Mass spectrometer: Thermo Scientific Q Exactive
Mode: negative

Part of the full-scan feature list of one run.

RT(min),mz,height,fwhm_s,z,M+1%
6.30,309.068,3.4e4,15,-,-
6.30,144.975,3.0e4,45,-,-
6.31,160.935,3.2e5,15,-,-
6.31,182.921,1.7e5,8,-,-
6.31,137.024,1.2e5,83,-,-
6.31,165.040,8.1e4,12,-,-
6.31,130.051,5.8e4,32,-,-
6.31,347.103,5.7e4,11,-,-
6.31,161.885,5.5e4,11,-,-
6.31,153.031,4.0e4,19,-,-
6.31,163.987,3.0e4,12,-,-
6.31,132.929,3.0e4,33,-,-
6.33,116.035,1.2e5,23,-,-
6.33,202.029,1.1e5,23,-,-
6.33,213.015,6.1e4,18,-,-
6.33,140.993,6.0e4,8,-,-
6.33,141.000,5.9e4,3,-,-
6.33,164.035,4.9e4,36,-,-
6.34,236.971,6.7e4,22,-,-
6.35,92.975,1.2e5,77,-,-
6.35,159.939,1.0e5,15,-,-
6.35,105.019,4.5e4,8,-,-
6.35,161.936,3.2e4,15,-,-
6.35,117.075,3.1e4,51,-,-
6.35,76.012,3.0e4,25,-,-
6.35,123.045,2.9e4,17,-,-
6.36,352.945,5.0e4,24,-,-
6.36,135.030,4.7e4,15,-,-
6.36,143.046,4.3e4,12,-,-
6.37,314.946,1.1e5,24,-,-
6.37,201.071,9.2e4,11,1,23
6.37,161.082,8.1e4,13,-,-
6.37,220.996,7.2e4,26,-,-
6.37,128.045,6.4e4,97,-,-
6.37,273.134,5.4e4,24,-,-
6.37,248.973,4.7e4,21,-,-
6.37,191.092,4.6e4,12,-,-
6.37,194.963,3.5e4,9,-,-
6.37,195.138,3.4e4,11,-,-
6.37,139.020,3.0e4,21,-,-
6.38,219.007,4.7e4,17,-,-
6.38,198.061,4.2e4,12,-,-
6.39,123.947,9.0e4,7,-,-
6.39,93.035,7.9e4,197,-,-
6.39,112.923,4.1e4,20,-,-
6.39,125.036,3.0e4,42,-,-
6.40,147.066,5.9e4,14,-,-
6.40,181.917,3.1e4,21,-,-
6.41,143.915,1.8e5,18,-,-
6.41,127.051,1.3e5,16,-,-
6.41,127.040,1.2e5,28,-,-
6.41,235.973,1.1e5,26,-,-
6.41,106.040,4.1e4,8,-,-
6.41,275.114,4.0e4,32,-,-
6.41,125.061,3.5e4,187,-,-
6.41,203.930,3.3e4,20,-,-
6.41,247.119,3.2e4,32,-,-
6.41,155.108,2.9e4,103,-,-
6.42,182.921,2.5e5,9,-,-
6.42,159.066,2.4e5,51,-,-
6.42,174.992,2.1e5,24,-,-
6.42,215.092,1.3e5,42,-,-
6.42,177.077,1.2e5,13,-,-
6.42,184.919,1.0e5,12,-,-
6.42,157.050,8.8e4,182,-,-
6.42,171.066,8.8e4,192,-,-
6.42,136.040,4.8e4,73,-,-
6.42,303.145,3.5e4,21,-,-
6.42,139.015,3.3e4,19,-,-
6.43,259.118,1.3e5,39,-,-
6.43,138.860,1.2e5,17,-,-
6.43,105.039,1.0e5,8,-,-
6.43,72.009,8.7e4,30,-,-
6.43,125.945,6.9e4,10,-,-
6.43,203.092,6.9e4,17,-,-
6.43,116.044,5.4e4,100,-,-
6.43,268.041,5.4e4,14,-,-
6.43,102.020,5.3e4,15,-,-
6.43,149.046,3.6e4,21,-,-
6.43,257.139,3.4e4,14,-,-
6.44,173.956,2.9e5,79,-,-
6.44,128.035,2.8e5,21,1,7
6.44,136.862,1.8e5,17,-,-
6.44,179.919,6.5e4,25,-,-
6.44,141.000,3.8e4,8,-,-
6.44,118.030,3.2e4,186,-,-
6.45,157.872,2.8e5,9,-,-
6.45,99.926,2.3e5,18,-,-
6.45,208.020,3.4e4,17,-,-
6.45,139.077,2.9e4,42,-,-
6.46,103.004,2.8e5,11,-,-
6.46,123.858,8.4e4,13,-,-
6.46,125.855,6.7e4,5,-,-
6.46,141.895,5.1e4,18,-,-
6.46,290.023,4.4e4,20,-,-
6.46,83.001,3.7e4,17,-,-
6.46,104.002,3.5e4,7,-,-
6.46,100.926,3.0e4,14,-,-
6.47,256.995,4.1e4,24,-,-
6.48,157.871,1.3e5,13,-,-
6.48,139.897,1.2e5,26,-,-
6.48,159.869,1.1e5,12,-,-
6.48,123.946,9.8e4,12,-,-
6.48,125.945,7.3e4,12,-,-
6.48,141.894,4.6e4,17,-,-
6.48,132.917,3.4e4,16,-,-
6.49,176.817,4.9e4,65,-,-
6.49,248.013,3.7e4,18,-,-
6.50,124.007,8.0e4,7,-,-
6.50,152.986,6.1e4,6,-,-
6.50,100.986,3.3e4,80,-,-
6.50,246.005,3.3e4,7,-,-
6.51,201.113,7.6e4,7,-,-
6.51,181.014,5.5e4,8,-,-
6.51,310.935,4.3e4,23,-,-
6.51,183.898,3.8e4,13,-,-
6.51,231.124,3.0e4,15,-,-
6.52,189.013,2.3e5,16,-,-
6.52,137.905,5.1e4,14,-,-
6.52,144.028,4.3e4,20,-,-
6.52,229.108,3.0e4,31,-,-
6.52,179.035,3.0e4,14,-,-
6.54,246.981,1.8e5,98,-,-
6.54,188.018,3.6e4,18,-,-
6.54,128.939,3.4e4,33,-,-
6.55,247.843,8.8e4,14,-,-
6.55,286.974,7.5e4,36,-,-
6.55,104.001,4.6e4,20,-,-
6.55,172.961,3.2e4,44,-,-
6.57,202.072,6.8e4,5,-,-
6.57,231.060,6.3e4,13,-,-
6.57,134.895,4.3e4,13,-,-
6.57,105.019,3.7e4,14,-,-
6.58,236.879,8.2e4,39,-,-
6.58,96.045,4.3e4,6,-,-
6.60,238.877,7.8e4,38,-,-
6.60,184.025,4.4e4,5,-,-
6.61,140.035,1.0e5,5,-,-
6.61,123.947,6.8e4,7,-,-
6.61,133.064,5.5e4,4,-,-
6.61,125.946,5.2e4,7,-,-
6.61,125.855,5.1e4,5,-,-
6.61,83.001,4.4e4,5,-,-
6.61,194.906,3.7e4,26,-,-
6.62,83.001,5.4e4,14,-,-
6.63,141.070,3.4e5,4,-,-
6.63,187.108,3.1e4,8,-,-
6.65,187.097,1.9e5,14,1,10
6.65,117.010,8.6e4,5,-,-
6.65,125.097,4.4e4,195,-,-
6.67,133.063,1.3e5,8,-,-
6.68,140.963,3.3e5,2,-,-
6.68,160.935,7.3e4,31,-,-
6.68,219.087,6.8e4,35,-,-
6.69,132.965,1.3e5,10,-,-
6.70,86.025,4.2e4,19,-,-
6.70,288.120,3.7e4,8,-,-
6.71,143.035,4.4e4,161,-,-
6.71,299.202,3.3e4,117,-,-
6.72,71.013,3.4e5,8,1,11
6.72,135.030,3.2e4,22,-,-
6.73,141.071,3.5e5,4,-,-
6.73,118.014,1.3e5,7,-,-
6.73,348.087,5.3e4,6,-,-
6.75,161.045,3.0e5,47,-,-
6.75,147.049,2.9e4,19,-,-
6.76,165.019,3.5e5,20,1,8
6.76,317.120,1.0e5,16,-,-
6.76,398.120,4.3e4,13,-,-
6.76,148.053,3.5e4,11,-,-
6.77,178.815,6.1e4,66,-,-
6.78,175.092,6.9e4,18,-,-
6.78,137.028,6.3e4,13,-,-
6.78,83.001,4.9e4,5,-,-
6.79,105.017,2.9e5,119,-,-
6.79,133.064,1.1e5,14,-,-
6.79,124.899,3.9e4,83,-,-
6.80,205.072,1.2e5,45,-,-
6.80,125.945,8.6e4,14,-,-
6.80,430.390,3.6e4,16,-,-
6.81,129.019,2.4e5,62,-,-
6.81,141.069,1.5e5,4,-,-
6.81,308.072,9.2e4,14,-,-
6.81,125.854,9.0e4,10,-,-
6.81,187.061,8.7e4,67,-,-
6.81,216.830,8.6e4,14,-,-
6.81,278.073,4.0e4,19,-,-
6.81,164.984,3.0e4,77,-,-
6.82,256.091,1.7e5,17,1,9
6.82,249.840,4.0e4,10,-,-
6.82,105.960,3.8e4,168,-,-
6.83,224.803,2.2e5,73,-,-
6.83,225.796,1.7e5,16,-,-
6.83,167.851,7.0e4,114,-,-
6.83,237.084,4.6e4,11,-,-
6.83,312.172,4.2e4,109,-,-
6.84,221.800,3.2e5,19,-,-
6.84,125.945,8.9e4,11,-,-
6.84,227.794,4.3e4,13,-,-
6.85,150.921,1.1e5,57,-,-
